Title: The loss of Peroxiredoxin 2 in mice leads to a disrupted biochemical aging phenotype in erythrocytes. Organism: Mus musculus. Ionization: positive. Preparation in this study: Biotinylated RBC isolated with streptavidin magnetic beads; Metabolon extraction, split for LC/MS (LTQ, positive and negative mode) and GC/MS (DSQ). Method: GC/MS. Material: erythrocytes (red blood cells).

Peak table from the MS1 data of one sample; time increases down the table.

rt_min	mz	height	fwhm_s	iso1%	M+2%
15.18	162.7	6.5e4	1	-	-
15.18	210.3	6.7e4	2	-	-
15.19	206.0	3.0e5	2	-	-
15.19	204.0	8.4e4	3	-	-
15.19	146.6	1.4e5	2	-	-
15.19	340.3	1.1e5	5	-	-
15.20	96.1	2.6e5	7	-	-
15.20	135.1	1.6e5	2	-	-
15.20	133.2	1.6e5	2	-	-
15.20	190.4	1.1e5	2	-	-
15.20	131.1	9.2e4	1	-	-
15.20	81.1	7.8e4	2	-	-
15.20	266.2	7.2e4	4	-	-
15.20	57.2	6.5e4	2	-	-
15.21	343.1	1.3e5	5	-	-
15.21	96.7	8.3e4	4	-	-
15.21	103.1	7.4e4	2	-	-
15.21	342.2	1.6e5	2	-	-
15.21	299.3	6.5e4	3	-	-
15.21	179.1	6.7e4	2	-	-
15.22	149.1	1.0e5	3	-	-
15.22	71.8	8.5e4	1	-	-
15.23	194.1	7.9e4	2	-	-
15.23	61.1	6.5e4	1	-	-
15.23	95.1	1.1e5	3	-	-
15.23	59.1	9.8e4	3	-	-
15.24	129.1	1.1e5	2	-	-
15.24	72.2	2.7e5	5	-	-
15.24	119.0	1.4e5	1	-	-
15.24	145.3	8.0e4	2	-	-
15.24	219.4	6.8e4	2	-	-
15.25	253.1	7.6e4	4	-	-
15.25	355.8	7.4e4	2	-	-
15.25	132.1	7.3e4	7	-	-
15.25	285.1	6.5e4	2	-	-
15.26	189.9	7.8e4	1	-	-
15.26	92.9	6.5e4	2	-	-
15.26	415.2	1.0e5	4	-	-
15.26	66.1	8.1e4	1	-	-
15.26	357.2	7.9e4	3	-	-
15.26	58.8	7.1e4	3	-	-
15.27	55.2	6.7e4	2	-	-
15.28	220.5	7.3e4	2	-	-
15.28	82.3	7.2e4	1	-	-
15.28	146.6	2.0e5	2	-	-
15.28	197.2	7.6e4	1	-	-
15.29	280.0	1.1e5	3	-	-
15.30	356.2	8.5e4	2	-	-
15.30	179.1	6.7e4	4	-	-
15.31	269.0	7.2e4	3	-	-
15.31	340.2	1.1e5	2	-	-
15.31	146.1	9.6e4	1	-	-
15.31	210.1	8.2e4	2	-	-
15.31	355.9	8.1e4	3	-	-
15.31	266.3	6.7e4	1	-	-
15.32	339.7	7.2e4	2	-	-
15.33	204.4	1.5e5	2	-	-
15.33	149.1	1.1e5	3	-	-
15.33	299.1	6.6e4	1	-	-
15.33	206.2	3.2e5	2	-	-
15.33	284.1	7.2e4	2	-	-
15.33	131.1	7.1e4	2	-	-
15.33	132.5	1.5e5	2	-	-
15.34	279.5	8.4e4	2	-	-
15.34	431.1	6.9e4	2	-	-
15.35	340.2	9.0e4	3	-	-
15.36	429.8	6.6e4	3	-	-
15.36	343.1	1.4e5	2	36	-
15.36	95.2	8.8e4	3	-	-
15.36	129.0	6.6e4	1	-	-
15.36	96.1	2.7e5	26	-	-
15.37	118.7	7.8e4	2	-	-
15.38	206.0	2.7e5	2	-	-
15.38	190.7	2.1e5	2	-	-
15.38	401.1	7.6e4	2	-	-
15.38	78.1	6.7e4	1	-	-
15.38	146.5	2.2e5	2	-	-
15.38	249.1	9.7e4	7	-	-
15.38	210.2	7.3e4	2	-	-
15.39	149.3	9.1e4	3	-	-
15.40	177.0	1.5e5	2	-	-
15.40	145.5	7.4e4	4	-	-
15.41	251.0	9.4e4	8	-	-
15.41	96.9	8.5e4	2	-	-
15.41	163.1	8.2e4	2	-	-
15.41	428.5	8.0e4	2	-	-
15.41	295.2	7.5e4	1	-	-
15.41	219.2	6.8e4	3	-	-
15.42	206.0	2.5e5	5	-	-
15.42	280.3	1.3e5	5	-	-
15.42	117.1	9.4e4	1	-	-
15.42	356.2	7.7e4	4	-	-
15.42	339.7	6.6e4	1	-	-
15.43	325.0	1.9e5	8	-	-
15.43	103.0	8.3e4	2	-	-
15.43	268.1	8.2e4	4	-	-
15.43	279.1	7.6e4	5	-	-
15.43	328.1	7.2e4	2	-	-
15.43	284.1	7.9e4	1	-	-
15.43	132.2	6.7e4	3	-	-
15.43	146.2	9.8e4	6	-	-
15.43	269.0	7.5e4	1	-	-
15.43	340.0	6.9e4	2	-	-
15.44	134.1	7.5e4	5	-	-
15.44	329.2	7.3e4	1	-	-
15.45	93.1	7.7e4	2	-	-
15.45	76.0	6.7e4	2	-	-
15.45	72.2	1.6e5	3	-	-
15.45	81.1	8.1e4	1	-	-
15.45	280.7	1.7e5	1	-	-
15.46	96.8	8.3e4	3	-	-
15.47	340.4	1.1e5	2	-	-
15.47	95.6	1.0e5	1	-	-
15.48	205.3	1.9e5	4	-	-
15.48	190.3	7.7e4	3	-	-
15.48	102.7	6.9e4	3	-	-
15.48	205.5	1.7e5	3	-	-
15.48	219.2	9.9e4	3	-	-
15.48	204.4	7.9e4	2	-	-
15.48	162.8	7.8e4	4	-	-
15.48	250.2	7.0e4	1	-	-
15.48	69.1	8.1e4	2	-	-
15.49	115.2	7.1e4	3	-	-
15.50	280.5	2.5e5	2	-	-
15.50	97.1	9.3e4	4	-	-
15.50	269.1	7.1e4	3	-	-
15.50	79.1	6.7e4	1	-	-
15.51	116.8	1.0e5	2	-	-
15.51	355.1	1.7e5	2	-	-
15.52	356.0	7.5e4	2	-	-
15.52	431.5	6.7e4	1	-	-
15.53	430.2	1.1e5	1	30	28
15.53	55.2	6.9e4	2	-	-
15.54	204.1	1.2e5	4	-	-
15.54	249.1	8.4e4	4	-	-
15.54	194.2	7.0e4	3	-	-
15.55	190.3	9.5e4	2	-	-
15.55	103.1	7.3e4	3	-	-
15.55	135.1	1.3e5	6	-	-
15.55	72.1	2.4e5	1	-	-
15.55	268.0	1.0e5	1	-	-
15.55	129.0	8.3e4	2	-	-
15.56	340.7	2.2e5	3	-	-
15.56	251.1	8.6e4	4	-	-
15.56	268.3	8.3e4	1	-	-
15.56	280.0	8.0e4	1	-	-
15.57	77.0	8.3e4	3	-	-
15.57	264.2	6.5e4	2	-	-
15.58	131.0	8.4e4	3	-	-
15.58	134.1	8.1e4	6	-	-
15.58	145.3	6.9e4	7	-	-
15.58	206.0	1.9e5	3	-	-
15.58	163.0	7.7e4	2	-	-
15.59	72.0	1.1e5	2	-	-
15.59	72.4	2.8e5	5	-	-
15.59	340.2	1.0e5	3	-	-
15.60	146.2	1.1e5	4	-	-
15.60	429.4	9.8e4	1	-	-
15.60	194.2	9.4e4	2	-	-
15.60	195.2	6.8e4	3	-	-
15.60	117.1	6.5e4	3	-	-
15.60	280.4	1.3e5	2	-	-
15.60	339.3	7.7e4	1	-	-
15.60	71.1	6.7e4	3	-	-
15.60	268.9	8.4e4	2	-	-
15.61	328.1	7.6e4	4	-	-
15.61	66.2	7.1e4	1	-	-
15.62	355.2	2.0e5	4	38	-
15.62	163.0	6.7e4	4	-	-
15.63	311.3	6.6e4	1	-	-
15.64	251.0	8.2e4	2	-	-
15.64	70.1	6.9e4	1	-	-
15.64	221.1	2.4e5	5	-	-
15.64	72.1	1.6e5	2	-	-
15.65	329.1	6.6e4	2	-	-
15.65	266.1	8.5e4	1	-	-
15.65	430.6	7.6e4	1	-	-
15.65	133.2	2.8e5	4	-	-
15.65	206.0	2.7e5	2	-	-
15.65	324.7	1.5e5	3	-	-
15.65	268.3	8.5e4	3	-	-
15.65	223.2	8.3e4	2	-	-
15.66	204.6	1.6e5	2	-	-
15.66	430.0	9.2e4	2	-	-
15.66	203.6	7.0e4	3	-	-
15.67	95.2	8.0e4	2	-	-
15.67	190.6	1.4e5	2	-	-
15.67	253.0	7.1e4	3	-	-
15.67	248.9	7.6e4	2	-	-
15.67	165.1	6.6e4	1	-	-
15.68	134.1	9.8e4	4	-	-
15.68	326.1	9.2e4	3	-	-
15.69	72.4	2.1e5	1	-	-
15.69	145.6	1.1e5	2	-	-
15.69	197.1	7.7e4	1	-	-
15.70	165.3	8.3e4	1	-	-
15.70	295.0	7.8e4	1	-	-
15.70	285.3	6.6e4	2	-	-
15.70	204.1	6.5e4	2	-	-
15.70	314.7	7.2e4	2	-	-
